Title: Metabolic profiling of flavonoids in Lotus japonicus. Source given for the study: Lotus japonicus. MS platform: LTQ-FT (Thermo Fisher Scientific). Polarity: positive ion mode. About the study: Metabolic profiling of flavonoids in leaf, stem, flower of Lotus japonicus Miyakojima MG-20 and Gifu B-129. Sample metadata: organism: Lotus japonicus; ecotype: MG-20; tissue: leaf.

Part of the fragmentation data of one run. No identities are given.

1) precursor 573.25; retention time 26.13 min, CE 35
561.38 13
556.14 14
555.85 16
555.05 12
534.41 14
412.20 12
411.17 67
395.13 29
394.03 33
393.14 100

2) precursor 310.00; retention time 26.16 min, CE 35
282.92 13
281.91 100
280.91 13
267.82 69
246.95 17
245.95 59
245.00 22
243.91 31
203.90 21
201.84 13

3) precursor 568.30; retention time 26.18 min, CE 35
541.28 67
532.77 13
522.82 11
370.97 11
370.63 10
226.93 100
209.08 72
190.99 27
175.10 57
173.08 14

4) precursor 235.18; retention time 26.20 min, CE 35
86.95 5
85.96 100

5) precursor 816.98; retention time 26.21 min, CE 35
618.95 10
533.84 14
457.58 10
441.80 49
440.81 18
439.82 100
437.90 48
347.87 9
345.87 20
343.92 11

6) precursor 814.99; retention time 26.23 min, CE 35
533.88 19
531.90 10
441.91 29
440.83 10
439.86 95
438.86 13
437.82 100
345.94 14
343.72 11
242.01 10

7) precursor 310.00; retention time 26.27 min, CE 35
282.95 15
281.91 100
280.93 15
267.83 71
246.93 17
245.96 66
244.97 20
243.96 38
203.90 25
201.90 12

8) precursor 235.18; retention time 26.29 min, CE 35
86.95 6
85.95 100

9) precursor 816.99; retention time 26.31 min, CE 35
619.03 8
533.88 14
457.55 8
441.92 39
440.94 18
439.86 100
438.92 11
437.85 49
345.89 17
343.94 9

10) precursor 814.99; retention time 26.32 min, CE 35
533.93 10
531.92 10
457.50 8
441.91 23
440.89 10
439.87 100
438.95 10
437.92 78
345.86 14
343.90 14

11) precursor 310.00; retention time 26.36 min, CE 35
282.92 11
281.90 100
280.96 11
267.86 61
246.95 14
245.98 63
244.96 18
243.93 31
203.94 25
201.87 13

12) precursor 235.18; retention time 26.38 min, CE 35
87.03 6
85.99 100

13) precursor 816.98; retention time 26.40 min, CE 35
533.89 11
531.76 7
441.95 37
440.86 12
439.86 100
439.03 7
437.92 37
347.77 7
345.94 15
343.92 9

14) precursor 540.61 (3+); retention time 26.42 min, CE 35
737.22 30
736.77 74
736.25 100
525.77 9
525.41 8
509.90 8
509.72 9
509.48 10
497.63 7
491.32 18

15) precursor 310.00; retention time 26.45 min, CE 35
281.90 100
267.83 73
247.05 20
246.83 12
245.99 70
245.03 22
243.94 34
208.95 11
203.91 20
201.82 16

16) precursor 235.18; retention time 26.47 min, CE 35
86.91 5
85.95 100

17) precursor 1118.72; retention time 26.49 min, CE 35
1101.46 100
1101.18 90
1095.00 45
1079.13 63
1076.32 99
1054.76 35
991.00 27
916.94 31
832.94 37
811.42 52

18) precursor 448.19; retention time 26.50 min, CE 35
350.17 12
349.97 12
349.06 100
332.01 7
330.97 39
314.11 12
313.01 63
286.99 95
266.96 18
246.99 11

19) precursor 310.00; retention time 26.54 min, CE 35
282.91 13
281.91 100
280.93 14
267.82 76
246.92 21
245.93 68
244.98 22
243.93 32
203.86 20
201.90 13

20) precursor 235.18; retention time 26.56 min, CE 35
86.92 6
85.91 100

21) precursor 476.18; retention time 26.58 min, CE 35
297.85 3
297.59 4
296.74 56
278.95 11
165.01 2
147.88 7
146.94 100

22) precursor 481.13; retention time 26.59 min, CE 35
464.03 14
463.03 58
457.52 7
440.87 8
439.82 65
435.14 11
419.10 9
350.05 19
349.07 100
319.04 7

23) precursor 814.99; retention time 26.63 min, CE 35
534.02 14
533.79 14
531.89 13
441.87 18
439.83 100
438.91 16
437.87 95
345.91 13
343.83 16
241.99 14

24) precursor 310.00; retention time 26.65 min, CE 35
282.87 13
281.90 100
267.87 61
266.86 11
246.96 16
245.99 63
245.02 21
243.94 29
203.90 17
201.90 13

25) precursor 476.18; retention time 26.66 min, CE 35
313.94 5
297.81 4
297.56 4
296.66 54
279.04 10
164.99 3
147.96 6
146.91 100

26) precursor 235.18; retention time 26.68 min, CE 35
86.95 5
85.95 100

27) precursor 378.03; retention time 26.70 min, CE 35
310.82 14
309.88 100
308.93 13
307.90 5

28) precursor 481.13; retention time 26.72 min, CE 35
464.03 14
463.04 69
440.87 10
439.89 56
438.88 7
435.06 11
419.04 8
350.11 13
349.92 13
349.01 100

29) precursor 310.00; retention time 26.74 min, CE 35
282.95 13
281.96 100
281.01 13
267.82 60
246.96 15
245.96 70
244.98 18
243.95 34
203.87 24
176.91 11

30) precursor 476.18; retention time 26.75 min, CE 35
466.63 3
460.24 3
313.81 21
297.76 7
296.69 57
278.95 13
267.92 5
164.95 4
147.96 7
146.96 100

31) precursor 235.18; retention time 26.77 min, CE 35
86.97 5
85.96 100

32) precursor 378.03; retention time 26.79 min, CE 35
330.78 3
310.90 12
309.87 100
308.93 11
307.88 4

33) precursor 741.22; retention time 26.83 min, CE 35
579.95 6
578.90 32
417.87 8
416.94 82
272.00 8
271.01 100

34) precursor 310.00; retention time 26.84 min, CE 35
282.90 12
281.86 100
280.90 16
267.89 69
246.99 17
245.99 72
245.03 19
244.00 35
203.92 27
201.92 14

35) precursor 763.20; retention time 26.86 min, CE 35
619.01 5
618.12 25
617.92 24
617.05 100
348.06 5
347.06 30

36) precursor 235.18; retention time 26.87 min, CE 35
86.95 7
85.92 100

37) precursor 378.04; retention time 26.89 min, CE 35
330.82 12
314.87 7
310.88 10
309.87 100
308.87 12
307.94 4
286.84 2

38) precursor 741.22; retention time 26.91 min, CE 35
579.94 6
578.91 37
417.93 8
416.94 89
271.93 9
271.01 100

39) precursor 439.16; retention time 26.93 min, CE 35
423.97 31
423.05 20
422.08 100
408.12 17
407.91 18
277.04 41
259.85 28
258.96 33
203.07 14
202.91 15

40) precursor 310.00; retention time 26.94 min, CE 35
281.89 100
280.92 11
267.86 58
246.97 18
246.00 70
244.99 16
244.00 30
203.89 22
201.95 15
176.86 9

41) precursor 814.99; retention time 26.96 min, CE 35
533.97 14
532.02 9
531.79 9
441.88 20
440.93 10
439.91 100
438.91 15
437.95 72
345.86 19
343.87 19

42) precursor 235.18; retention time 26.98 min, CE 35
86.95 6
85.96 100

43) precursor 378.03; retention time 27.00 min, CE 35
330.76 8
314.91 3
310.87 15
309.85 100
308.90 18
307.87 4

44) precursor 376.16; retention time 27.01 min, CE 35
358.85 4
358.61 3
322.88 5
308.88 13
307.86 100
286.99 4
262.95 4
196.88 11
178.82 6
136.97 6

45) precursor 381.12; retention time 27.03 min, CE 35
313.86 11
312.83 13
311.91 100
184.91 3

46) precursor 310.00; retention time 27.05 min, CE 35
282.87 14
281.83 100
280.92 12
267.83 73
266.87 13
246.96 13
245.96 64
245.00 19
243.99 28
203.91 27

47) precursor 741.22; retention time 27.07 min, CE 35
723.18 3
723.01 3
694.86 2
579.92 15
578.94 66
417.93 13
416.94 89
381.23 2
272.01 11
271.00 100

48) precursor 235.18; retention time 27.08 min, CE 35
86.92 4
85.95 100

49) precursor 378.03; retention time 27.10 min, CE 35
310.88 10
309.90 100
308.96 14
307.96 5

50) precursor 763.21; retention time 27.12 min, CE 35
619.07 5
618.09 29
617.07 100
348.04 4
347.09 22

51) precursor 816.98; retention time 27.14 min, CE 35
533.76 14
441.90 51
440.91 20
439.87 100
438.89 10
437.88 39
347.91 8
345.81 18
343.82 9
241.92 9

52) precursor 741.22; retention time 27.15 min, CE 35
579.88 7
578.87 69
417.91 8
416.96 85
272.00 8
270.99 100

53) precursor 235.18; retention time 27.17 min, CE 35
86.95 6
85.96 100

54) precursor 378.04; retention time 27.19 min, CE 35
310.91 13
309.90 100
308.92 13
307.82 4

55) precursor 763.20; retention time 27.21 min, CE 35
619.09 5
618.04 23
617.09 100
348.10 2
347.08 21

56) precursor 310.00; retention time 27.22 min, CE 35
282.89 18
281.90 100
280.90 18
267.83 69
246.91 15
245.93 69
245.00 24
244.00 30
203.86 19
201.95 11

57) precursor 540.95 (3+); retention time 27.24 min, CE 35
737.80 6
737.21 34
736.79 71
736.31 100
525.78 10
525.46 9
509.88 10
509.56 10
491.35 13
491.14 16

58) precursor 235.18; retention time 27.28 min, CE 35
86.93 5
85.92 100

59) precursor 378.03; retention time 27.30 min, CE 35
310.90 13
309.88 100
308.94 13
307.90 5

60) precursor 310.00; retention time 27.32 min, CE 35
281.91 100
281.07 12
280.88 12
267.80 63
246.95 16
245.91 63
244.92 22
243.92 39
203.82 26
201.85 12
